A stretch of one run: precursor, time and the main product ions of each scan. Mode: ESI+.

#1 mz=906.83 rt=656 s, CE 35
<msms>
  <p mz="498.751" intensity="6"/>
  <p mz="566.931" intensity="8"/>
  <p mz="634.711" intensity="23"/>
  <p mz="702.680" intensity="36"/>
  <p mz="770.646" intensity="100"/>
  <p mz="838.663" intensity="45"/>
  <p mz="872.727" intensity="6"/>
</msms>

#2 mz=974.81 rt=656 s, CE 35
<msms>
  <p mz="430.823" intensity="6"/>
  <p mz="566.779" intensity="12"/>
  <p mz="634.592" intensity="8"/>
  <p mz="702.196" intensity="5"/>
  <p mz="702.822" intensity="36"/>
  <p mz="770.689" intensity="30"/>
  <p mz="838.618" intensity="100"/>
  <p mz="872.731" intensity="8"/>
  <p mz="906.641" intensity="46"/>
  <p mz="940.751" intensity="13"/>
</msms>

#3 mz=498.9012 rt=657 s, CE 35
<msms>
  <p mz="226.934" intensity="8"/>
  <p mz="362.782" intensity="57"/>
  <p mz="430.811" intensity="100"/>
</msms>

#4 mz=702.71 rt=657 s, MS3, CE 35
<msms>
  <p mz="362.796" intensity="6"/>
  <p mz="430.851" intensity="53"/>
  <p mz="498.773" intensity="12"/>
  <p mz="566.847" intensity="100"/>
  <p mz="634.770" intensity="51"/>
</msms>

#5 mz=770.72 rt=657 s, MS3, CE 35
<msms>
  <p mz="431.096" intensity="10"/>
  <p mz="498.932" intensity="14"/>
  <p mz="566.819" intensity="23"/>
  <p mz="634.278" intensity="25"/>
  <p mz="634.888" intensity="100"/>
  <p mz="702.300" intensity="17"/>
  <p mz="702.908" intensity="60"/>
</msms>

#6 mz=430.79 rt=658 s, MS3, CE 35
<msms>
  <p mz="226.944" intensity="10"/>
  <p mz="294.732" intensity="14"/>
  <p mz="362.750" intensity="100"/>
</msms>

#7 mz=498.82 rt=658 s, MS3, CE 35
<msms>
  <p mz="226.967" intensity="13"/>
  <p mz="362.847" intensity="71"/>
  <p mz="430.847" intensity="100"/>
</msms>

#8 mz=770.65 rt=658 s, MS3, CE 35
<msms>
  <p mz="430.917" intensity="10"/>
  <p mz="481.649" intensity="7"/>
  <p mz="498.867" intensity="40"/>
  <p mz="566.789" intensity="14"/>
  <p mz="634.824" intensity="100"/>
  <p mz="702.082" intensity="17"/>
  <p mz="702.786" intensity="41"/>
</msms>

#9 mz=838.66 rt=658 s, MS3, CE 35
<msms>
  <p mz="430.935" intensity="11"/>
  <p mz="566.721" intensity="38"/>
  <p mz="631.180" intensity="5"/>
  <p mz="634.707" intensity="8"/>
  <p mz="702.745" intensity="100"/>
  <p mz="770.577" intensity="41"/>
  <p mz="793.043" intensity="9"/>
</msms>

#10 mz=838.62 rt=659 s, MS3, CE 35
<msms>
  <p mz="362.682" intensity="10"/>
  <p mz="430.682" intensity="18"/>
  <p mz="566.867" intensity="16"/>
  <p mz="634.429" intensity="16"/>
  <p mz="635.131" intensity="8"/>
  <p mz="702.801" intensity="100"/>
  <p mz="770.698" intensity="56"/>
  <p mz="771.690" intensity="5"/>
</msms>

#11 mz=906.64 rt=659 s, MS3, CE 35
<msms>
  <p mz="370.043" intensity="75"/>
  <p mz="391.290" intensity="69"/>
  <p mz="686.202" intensity="40"/>
  <p mz="702.390" intensity="100"/>
  <p mz="770.899" intensity="75"/>
  <p mz="838.799" intensity="29"/>
</msms>

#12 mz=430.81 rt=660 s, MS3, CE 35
<msms>
  <p mz="226.952" intensity="9"/>
  <p mz="294.850" intensity="13"/>
  <p mz="362.754" intensity="100"/>
</msms>

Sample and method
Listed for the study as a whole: food metagenome, blank sample
MS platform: LTQ-FT (Thermo Fisher Scientific)
Sample: food: Cheeses (processed); organism: food metagenome
Title: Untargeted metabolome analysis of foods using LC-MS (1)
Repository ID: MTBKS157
